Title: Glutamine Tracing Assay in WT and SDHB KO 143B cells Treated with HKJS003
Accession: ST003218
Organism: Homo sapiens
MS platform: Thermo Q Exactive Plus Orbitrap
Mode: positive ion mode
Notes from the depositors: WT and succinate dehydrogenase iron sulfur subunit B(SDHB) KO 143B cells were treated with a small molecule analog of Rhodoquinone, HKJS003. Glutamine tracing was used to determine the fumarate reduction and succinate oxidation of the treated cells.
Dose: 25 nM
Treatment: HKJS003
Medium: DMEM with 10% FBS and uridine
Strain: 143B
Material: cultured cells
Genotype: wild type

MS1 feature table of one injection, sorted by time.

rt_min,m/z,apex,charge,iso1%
16.12,118.091,2.9e4,-,-
16.15,131.082,3.6e4,-,-
16.15,298.020,2.7e4,-,-
16.15,126.055,2.6e4,-,-
16.20,212.212,3.6e4,-,-
16.20,117.111,3.4e4,-,-
16.22,283.263,3.6e4,-,-
16.22,185.154,3.1e4,-,-
16.24,236.957,3.9e4,-,-
16.24,165.128,3.5e4,-,-
16.24,74.118,3.2e4,-,-
16.24,166.134,3.1e4,-,-
16.24,212.149,2.9e4,-,-
16.27,198.149,3.7e4,-,-
16.27,139.050,3.5e4,-,-
16.27,201.112,3.1e4,-,-
16.29,186.185,3.9e4,-,-
16.32,137.065,3.9e4,-,-
16.32,214.180,3.6e4,-,-
16.32,147.117,3.4e4,-,-
16.32,389.346,2.9e4,-,-
16.32,237.149,2.8e4,-,-
